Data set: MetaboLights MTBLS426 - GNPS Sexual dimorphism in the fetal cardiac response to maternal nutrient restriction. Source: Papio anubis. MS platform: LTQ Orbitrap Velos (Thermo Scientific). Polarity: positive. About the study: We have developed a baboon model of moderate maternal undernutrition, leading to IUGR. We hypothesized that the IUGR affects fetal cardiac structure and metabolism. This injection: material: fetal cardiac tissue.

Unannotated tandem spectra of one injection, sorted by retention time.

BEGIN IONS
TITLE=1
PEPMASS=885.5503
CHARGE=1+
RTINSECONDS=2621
106.0649 5
111.0061 6
117.0691 6
126.8269 5
184.0732 16
210.8690 5
269.2271 18
274.0373 5
283.0190 100
284.0221 24
285.0229 22
285.1453 5
287.2368 12
339.2891 35
340.1663 6
343.2623 12
369.2762 10
404.4865 5
474.6868 5
547.7922 6
603.5228 19
619.5792 5
625.5176 79
646.4406 5
694.6679 5
701.0275 6
724.9626 6
795.7661 5
END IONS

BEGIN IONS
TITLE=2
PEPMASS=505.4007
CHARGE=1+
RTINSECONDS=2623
277.3305 22
291.3202 7
295.1805 12
324.3294 7
337.4015 96
341.3460 12
351.8329 14
357.2693 9
360.4294 6
361.1711 8
383.1704 8
385.3199 7
386.0161 8
421.4421 10
427.1783 9
431.8001 10
445.4906 35
446.4037 11
447.5376 8
459.5548 94
461.5071 11
470.6658 11
473.7453 8
475.8521 12
487.5739 100
488.5486 34
489.3148 8
496.6078 10
END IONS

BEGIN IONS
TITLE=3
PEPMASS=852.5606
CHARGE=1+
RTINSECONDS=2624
184.0730 48
185.0765 3
191.1580 2
202.2592 3
306.0820 3
323.7619 2
365.8522 3
392.9950 2
402.2587 2
437.2051 10
452.7078 2
509.2041 15
555.5143 2
596.2278 5
623.4787 3
667.5209 3
765.4432 100
END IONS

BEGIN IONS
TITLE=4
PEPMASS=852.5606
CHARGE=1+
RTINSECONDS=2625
596.4330 10
666.9319 2
667.7410 12
669.8863 2
711.8099 3
765.6570 100
766.5690 7
792.6755 4
793.7762 11
794.7867 20
834.7576 17
END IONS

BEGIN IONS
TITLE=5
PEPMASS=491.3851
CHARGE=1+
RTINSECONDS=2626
191.0285 4
231.2092 3
239.0157 3
263.1690 5
295.2760 4
315.2589 4
318.3810 3
319.2713 4
323.3103 7
341.3945 4
343.2576 4
359.2794 13
371.7473 6
379.4369 3
385.0559 8
395.3666 4
403.2530 5
413.0964 5
415.3089 6
429.5210 4
433.2506 5
446.4860 11
448.1144 3
455.4873 14
473.5481 100
474.5675 13
482.5045 10
483.3638 13
END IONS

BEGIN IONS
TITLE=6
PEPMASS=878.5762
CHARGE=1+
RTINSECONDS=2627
287.1163 58
298.3736 14
392.4838 14
447.5341 16
508.6129 14
579.7465 23
588.5029 43
589.4290 13
605.7892 34
693.7715 40
711.6546 15
712.7678 19
726.1299 14
736.0632 20
737.3485 28
780.5860 14
791.6590 100
797.0357 17
815.7574 14
820.0234 67
820.7671 82
829.6322 14
835.6325 23
842.8328 24
860.1346 50
860.8615 46
861.8580 18
872.4353 18
END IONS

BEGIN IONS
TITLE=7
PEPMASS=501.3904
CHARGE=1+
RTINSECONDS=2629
112.0217 6
113.9857 4
122.0739 2
123.0406 41
125.0472 9
139.0879 3
140.1151 4
170.0069 29
256.3151 2
297.2272 9
315.2064 3
344.2370 2
396.1172 3
397.2998 45
428.3794 3
437.4607 18
445.4149 5
482.7202 2
483.8179 23
484.4289 100
END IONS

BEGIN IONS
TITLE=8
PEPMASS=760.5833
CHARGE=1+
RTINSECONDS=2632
184.0123 100
184.8604 3
520.4454 4
575.6279 14
619.6635 9
742.6909 20
END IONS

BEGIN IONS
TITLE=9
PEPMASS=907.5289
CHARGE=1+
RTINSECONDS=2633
203.0525 3
265.0095 4
283.0190 100
286.9904 3
339.2895 7
625.5184 12
647.5009 13
665.5120 2
END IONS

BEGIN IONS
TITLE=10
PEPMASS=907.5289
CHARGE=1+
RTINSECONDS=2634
282.9804 21
625.6589 12
647.6106 100
665.6101 3
889.6633 3
END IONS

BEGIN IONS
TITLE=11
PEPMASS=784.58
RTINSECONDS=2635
183.9991 100
184.9860 4
498.4617 2
544.5465 3
546.4778 3
599.6301 83
643.7423 19
686.6605 14
687.7337 3
724.6055 2
725.6749 10
748.6868 2
766.6564 40
767.6711 2
END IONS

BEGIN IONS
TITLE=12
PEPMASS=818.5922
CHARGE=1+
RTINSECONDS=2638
184.0053 23
194.9525 3
392.3333 3
623.5888 5
624.6885 2
633.7016 23
635.5713 3
641.5917 2
645.7004 4
646.6440 47
649.6300 4
659.5760 2
677.6740 14
683.2292 2
718.6929 11
759.5336 16
762.6113 2
766.7867 3
782.7203 5
784.6409 17
800.6745 100
END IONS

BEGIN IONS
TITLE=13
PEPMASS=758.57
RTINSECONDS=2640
183.9730 100
535.4911 8
617.5731 52
658.6683 3
740.6233 13
END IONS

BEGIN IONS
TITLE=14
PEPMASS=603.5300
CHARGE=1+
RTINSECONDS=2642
93.0695 19
95.0853 73
96.0885 10
97.1010 29
107.0853 23
108.0887 5
109.1010 52
110.1045 6
111.1167 15
119.0855 6
121.1012 32
122.1046 6
123.1167 25
133.1008 9
135.1168 36
136.1201 7
137.1330 8
147.1165 6
149.1327 18
151.1477 5
161.1329 7
163.1481 8
175.1475 5
247.2428 9
248.2411 5
263.2363 9
265.2523 22
603.5317 100
END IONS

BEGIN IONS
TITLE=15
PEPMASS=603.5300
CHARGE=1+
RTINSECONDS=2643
137.1258 7
149.1552 14
150.1959 7
173.1805 8
185.1153 7
194.9921 7
247.2784 29
249.2415 7
263.3176 22
265.2648 100
269.2389 7
287.3228 6
291.3373 8
317.3689 7
319.3858 36
320.3965 17
322.3039 7
325.3719 8
364.3911 7
463.5223 7
471.7355 10
529.6803 8
543.6646 16
545.5029 8
547.6407 14
551.8217 11
585.7672 28
586.7797 13
END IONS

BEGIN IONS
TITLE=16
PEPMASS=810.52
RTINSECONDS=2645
184.0132 14
544.4902 3
623.6518 12
624.6915 16
625.6707 100
669.7537 3
686.6354 4
750.7843 4
751.7343 6
778.6765 10
792.7214 15
END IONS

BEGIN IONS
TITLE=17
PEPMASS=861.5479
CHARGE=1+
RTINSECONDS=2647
370.4482 11
413.4317 10
414.4982 13
561.5728 11
601.5952 99
605.5545 11
641.6641 11
676.7797 100
678.6174 13
689.6085 11
708.8256 17
715.6580 22
720.1419 22
727.4477 13
739.5511 13
763.6946 33
769.8903 12
773.8492 11
777.8376 13
801.9426 17
802.6819 28
803.7922 60
818.6693 13
825.8982 11
827.6282 12
829.8832 17
843.7836 79
844.9032 22
END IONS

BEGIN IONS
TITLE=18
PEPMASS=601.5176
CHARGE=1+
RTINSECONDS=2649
135.0557 16
149.0858 24
161.0956 14
163.1003 24
171.1593 8
173.0978 7
175.1202 15
177.1996 10
189.1384 12
191.1461 8
245.2982 21
247.2515 20
263.2473 78
265.2820 100
289.3268 8
301.3289 8
313.3566 15
314.3111 23
315.3062 8
317.3955 15
319.3051 80
321.3645 25
345.3576 19
509.6042 15
527.6223 39
545.6008 19
583.5569 16
584.5530 9
END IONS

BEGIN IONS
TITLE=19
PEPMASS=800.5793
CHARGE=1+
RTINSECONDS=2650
183.9925 100
560.4655 2
641.7434 2
659.5669 10
740.6577 3
741.6129 2
757.5397 2
764.7823 3
766.7714 6
782.6660 71
END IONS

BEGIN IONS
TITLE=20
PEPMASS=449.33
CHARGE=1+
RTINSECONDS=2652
85.0981 50
99.1254 34
100.1393 15
134.9496 4
141.1217 87
142.1042 100
149.1565 9
150.0421 8
151.0341 5
167.0789 5
168.0461 11
169.1661 4
289.2044 28
290.2009 50
291.2737 30
307.1016 19
308.2357 93
309.3279 89
313.3878 8
337.2985 8
379.3850 10
391.3857 13
411.0219 6
417.4456 4
431.5249 98
432.3887 13
433.2274 7
440.9737 10
END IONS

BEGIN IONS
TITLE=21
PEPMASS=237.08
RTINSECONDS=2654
116.9679 79
134.9787 9
152.9888 2
195.0360 100
237.0839 3
END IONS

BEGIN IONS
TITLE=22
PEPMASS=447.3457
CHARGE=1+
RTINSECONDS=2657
83.0574 5
85.0863 32
99.0402 19
141.0655 81
148.9753 8
166.9937 9
289.1165 60
307.2263 100
END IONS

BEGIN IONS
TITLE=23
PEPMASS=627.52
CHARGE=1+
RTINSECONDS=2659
203.2067 4
204.1344 3
269.1796 6
270.2156 4
271.3090 4
339.2766 53
340.2995 100
341.2980 75
342.3543 2
343.4211 3
395.3737 3
END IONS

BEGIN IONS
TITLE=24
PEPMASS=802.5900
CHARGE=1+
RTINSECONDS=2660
183.9612 17
385.2621 8
418.2944 13
617.5948 4
743.6612 2
784.6755 100
END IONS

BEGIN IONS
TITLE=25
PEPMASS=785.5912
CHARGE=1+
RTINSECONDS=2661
184.0303 100
185.0757 6
520.5069 4
522.4640 6
600.7457 2
601.6293 19
645.6729 4
688.5960 6
768.7029 55
END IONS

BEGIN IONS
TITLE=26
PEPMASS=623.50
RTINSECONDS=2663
91.0539 9
93.0696 8
95.0853 16
97.1008 3
105.0694 5
107.0854 5
109.1009 8
117.0696 7
119.0855 7
121.1014 3
123.1169 5
129.0697 3
131.0855 11
133.1011 5
135.1169 2
137.1326 2
143.0857 4
145.1014 8
157.1014 3
159.1169 4
161.1327 2
169.1012 3
171.1162 3
201.1634 4
239.2370 8
313.2738 5
340.3206 4
623.5031 100
END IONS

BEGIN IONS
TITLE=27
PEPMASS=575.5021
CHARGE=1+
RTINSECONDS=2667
120.9848 9
123.0728 9
133.0468 8
134.9812 18
137.1155 16
147.0544 10
149.0706 17
161.1299 14
163.1647 16
165.1346 11
175.1073 25
177.1689 11
237.2467 31
239.2833 54
245.1890 14
247.2732 11
249.2379 9
263.2042 95
264.3107 12
265.2653 52
313.3813 27
319.2540 100
339.3248 27
501.6026 29
517.4099 10
519.4977 12
557.5721 20
558.5181 16
END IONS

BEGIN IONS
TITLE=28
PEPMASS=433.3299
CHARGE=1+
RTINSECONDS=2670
85.0211 32
99.0770 15
127.0304 56
141.0847 78
149.0081 65
151.0430 5
275.1218 100
289.1377 100
293.2804 18
307.3251 25
321.0091 8
322.9601 4
375.4259 4
383.8668 3
397.4713 2
415.4938 16
416.4553 9
END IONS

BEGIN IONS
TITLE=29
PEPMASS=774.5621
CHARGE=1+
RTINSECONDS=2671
183.9876 100
184.8933 2
390.4043 5
518.5309 4
633.7004 15
715.6481 3
756.6707 59
END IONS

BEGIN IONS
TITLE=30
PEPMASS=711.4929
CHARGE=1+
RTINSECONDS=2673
184.0425 48
185.1555 9
226.1291 17
227.0937 13
247.2173 10
264.3120 56
296.2568 7
319.3358 16
322.3446 13
326.3008 10
392.4474 85
393.3388 100
526.5145 8
530.7053 26
531.9594 46
548.7037 19
549.6691 15
570.6792 27
599.5892 11
611.6733 10
612.6209 10
613.7020 11
635.6261 19
651.6126 9
652.5149 18
653.5318 50
693.6187 69
694.6917 13
END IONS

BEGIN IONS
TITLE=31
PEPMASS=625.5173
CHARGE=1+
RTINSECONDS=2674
91.0539 22
93.0696 19
95.0853 38
97.1010 12
105.0697 19
107.0853 15
109.1010 21
111.1167 7
117.0697 10
119.0854 27
121.1011 27
123.1168 8
131.0854 10
133.1012 19
135.1169 24
145.1012 7
147.1169 10
149.1325 12
161.1326 6
171.1169 6
175.1482 6
203.1794 22
247.2421 8
265.2526 16
269.2264 7
339.2894 100
393.3002 10
625.5189 40
END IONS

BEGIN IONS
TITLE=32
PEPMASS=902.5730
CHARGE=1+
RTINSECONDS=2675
347.0523 35
469.6615 34
470.4598 53
543.5961 22
583.7559 16
603.7419 21
608.4580 34
610.7144 16
625.7454 82
626.4672 15
627.6381 29
634.6586 30
641.7219 35
642.6261 28
657.1035 14
659.7719 19
714.8398 22
735.6645 16
768.4608 46
782.8276 17
785.7977 21
793.1631 30
808.6236 15
842.7733 30
844.9197 23
868.5724 21
884.6722 100
885.8320 90
END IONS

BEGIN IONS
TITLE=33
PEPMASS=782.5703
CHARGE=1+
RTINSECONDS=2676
184.0257 100
526.4989 3
542.5012 4
544.4557 43
599.6780 4
641.6289 44
722.7834 3
723.6890 25
764.7100 66
765.5983 2
END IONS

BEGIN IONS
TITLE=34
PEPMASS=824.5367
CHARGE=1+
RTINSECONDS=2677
102.0910 3
123.1167 5
124.9998 6
184.0731 100
202.1072 6
218.0194 3
283.2627 5
284.1864 3
284.2664 3
340.3210 22
341.3244 17
624.5022 2
641.5115 7
END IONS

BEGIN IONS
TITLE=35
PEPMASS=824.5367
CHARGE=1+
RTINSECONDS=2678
184.1228 28
218.0818 3
284.2863 14
285.2983 6
402.3807 7
484.0515 4
568.5966 4
584.0312 5
599.7178 15
607.6927 4
623.6292 22
624.7360 52
625.7883 4
639.7333 22
641.7233 5
651.8338 4
665.8164 14
683.5292 24
706.7311 17
723.6869 11
724.6942 7
748.9020 13
764.5130 11
765.7085 100
788.7531 7
790.8294 6
806.7354 98
807.7283 5
END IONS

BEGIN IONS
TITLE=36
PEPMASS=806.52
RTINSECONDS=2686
184.0509 10
603.7106 5
621.6775 12
625.6749 17
647.6799 3
665.6967 100
701.7205 4
746.6464 3
747.6866 7
748.6833 6
763.6794 2
787.9118 2
788.7405 33
END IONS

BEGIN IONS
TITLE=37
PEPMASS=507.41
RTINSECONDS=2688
137.0298 5
194.2472 4
225.1649 6
233.2218 4
241.1208 4
243.1837 24
253.2493 12
258.9009 4
271.1586 7
330.3406 5
363.4150 4
395.3350 11
409.4551 12
413.4560 19
431.4568 4
447.2969 14
448.4948 11
449.4207 5
465.4456 4
469.7672 4
471.5327 9
477.4650 4
479.5670 3
488.5818 8
489.5552 100
490.4948 13
491.4141 9
498.5118 10
END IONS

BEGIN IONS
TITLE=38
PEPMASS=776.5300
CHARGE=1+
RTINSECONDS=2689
184.0092 31
185.0321 4
392.4491 5
452.3519 5
536.5439 7
591.7455 3
617.7966 6
634.7410 2
635.7450 11
636.6463 2
652.8369 3
658.6542 7
717.6854 3
740.8270 4
742.8266 5
758.6829 100
759.6935 6
END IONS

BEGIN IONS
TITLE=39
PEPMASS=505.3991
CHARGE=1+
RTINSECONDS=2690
110.9258 8
196.2065 9
205.1233 11
224.2221 11
277.2909 15
310.2159 7
337.2680 10
345.2829 8
364.3614 18
371.1109 9
375.2955 14
379.3596 11
399.8789 9
413.3762 7
417.8039 8
419.4457 8
428.3352 9
431.4160 17
440.3202 13
442.3051 11
446.3820 12
461.5163 12
484.3654 7
486.9450 10
487.5959 100
488.5287 48
497.5748 36
500.1363 39
END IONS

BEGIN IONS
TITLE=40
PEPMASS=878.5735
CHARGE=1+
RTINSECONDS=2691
421.4075 4
513.5698 7
521.7117 5
550.5222 6
576.8597 4
577.8019 6
578.6357 5
579.7227 6
588.1005 4
596.3493 13
605.7524 10
623.5537 9
626.5618 5
656.3732 5
694.3896 4
707.6712 6
720.3237 5
761.9270 10
777.8680 4
791.6462 100
792.6411 19
800.8168 6
816.1941 8
818.6699 5
820.0377 21
820.7700 18
848.6954 4
860.8250 29
END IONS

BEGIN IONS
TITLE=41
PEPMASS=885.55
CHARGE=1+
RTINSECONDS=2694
95.0857 6
98.9906 4
101.0844 5
178.9206 4
184.0730 14
194.1727 4
199.1916 4
203.0520 11
238.2217 5
283.0187 100
284.0223 30
285.0219 16
301.0225 4
336.2135 4
339.2531 4
482.1562 5
603.5248 10
625.5128 7
637.4879 4
721.5405 8
722.5450 38
723.5446 8
END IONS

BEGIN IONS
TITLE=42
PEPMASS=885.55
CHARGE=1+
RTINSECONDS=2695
283.0876 13
284.0676 7
339.3223 3
341.3344 2
343.4059 4
529.3370 2
547.4404 2
549.4747 2
602.9066 6
603.7512 6
621.3538 5
623.6767 7
624.8311 7
625.6666 100
626.5410 3
700.6430 33
702.7538 2
724.6399 2
825.7754 3
826.7382 4
866.9988 3
867.7326 15
868.7811 2
END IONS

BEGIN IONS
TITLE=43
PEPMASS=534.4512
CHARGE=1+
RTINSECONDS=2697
139.1701 4
177.1969 4
202.2151 5
222.1584 7
239.1397 5
265.2211 4
286.3320 5
339.9552 15
361.2743 7
362.4168 6
379.1060 10
383.3649 6
408.2304 4
457.6777 8
463.2487 5
470.4922 4
472.3754 17
474.4394 56
476.5057 15
489.5448 12
492.7181 10
498.7206 11
499.5854 7
512.2546 20
516.5433 100
517.5754 56
525.4039 16
526.6495 14
END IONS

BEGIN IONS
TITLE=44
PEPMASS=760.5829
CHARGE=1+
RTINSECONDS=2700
183.9967 100
184.9458 2
496.5394 4
520.5438 10
537.6125 3
575.6252 97
618.7483 2
619.6566 20
662.5747 2
701.5881 2
742.6781 65
END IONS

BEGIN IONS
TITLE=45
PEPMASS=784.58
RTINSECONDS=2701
183.9937 25
599.5969 100
643.7056 6
686.6179 3
766.6840 11
END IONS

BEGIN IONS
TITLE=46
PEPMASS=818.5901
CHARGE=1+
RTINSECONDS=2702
184.0321 22
341.6750 3
463.3862 3
580.6027 2
601.6872 3
619.6976 2
623.8307 2
633.7408 15
649.6544 3
659.7318 2
677.6300 10
678.7231 8
697.7132 2
698.6603 4
718.6799 5
720.6660 2
758.7638 4
759.7017 28
775.6446 6
782.6550 13
784.7910 31
800.0684 3
800.7733 100
801.7621 4
809.3251 2
810.0432 2
END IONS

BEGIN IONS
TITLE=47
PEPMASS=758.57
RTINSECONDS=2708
184.0248 61
264.1612 10
495.5276 21
520.4991 9
535.5855 15
617.6689 100
658.5883 7
698.6803 5
699.6515 7
740.6318 18
END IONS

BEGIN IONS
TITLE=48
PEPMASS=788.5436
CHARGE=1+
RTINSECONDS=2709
184.0011 100
184.9415 3
341.3654 3
368.3802 2
448.3640 4
518.4612 3
520.4658 3
522.4064 6
601.7012 5
602.7349 3
603.6676 41
647.6026 25
665.7306 2
690.8027 4
727.6393 2
729.7017 24
745.6154 6
756.7470 3
769.9409 6
770.6960 52
771.6904 4
END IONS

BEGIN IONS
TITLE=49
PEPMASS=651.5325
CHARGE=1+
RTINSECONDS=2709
91.0539 26
93.0695 28
95.0852 50
97.1009 19
105.0698 23
107.0855 21
109.1009 25
111.1163 9
117.0699 23
119.0853 23
121.1011 41
123.1166 12
129.0696 9
131.0854 36
133.1012 17
135.1169 32
143.0858 7
145.1011 20
147.1168 11
149.1324 13
157.1013 6
159.1168 15
161.1321 8
173.1327 7
201.1632 10
247.2420 8
265.2532 21
651.5339 100
END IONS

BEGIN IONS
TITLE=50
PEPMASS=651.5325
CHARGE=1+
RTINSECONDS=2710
143.0434 16
145.0074 23
156.9706 25
161.1166 19
168.9942 13
171.1614 20
173.1653 20
183.0677 13
184.0755 12
185.0981 25
199.1447 19
201.1237 26
203.2591 16
207.1620 14
213.1461 22
215.1800 16
225.2004 12
253.1919 17
263.2495 12
265.2861 61
269.2235 16
313.2679 33
339.3278 50
365.3240 100
369.3594 50
595.5709 14
633.6469 34
635.1699 18
END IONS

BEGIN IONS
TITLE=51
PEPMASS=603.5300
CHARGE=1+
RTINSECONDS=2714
135.0699 13
161.0437 13
163.0824 16
175.1502 12
245.2894 16
247.3079 16
249.3063 15
263.3068 76
264.2182 15
265.2011 37
266.2899 17
267.2256 38
283.2908 12
290.2569 15
301.2162 14
313.1579 26
319.3712 100
320.3440 15
321.2936 16
341.4196 39
442.5258 50
455.4230 18
456.4775 76
484.5666 30
529.6628 40
547.6482 17
557.7620 17
585.6274 68
END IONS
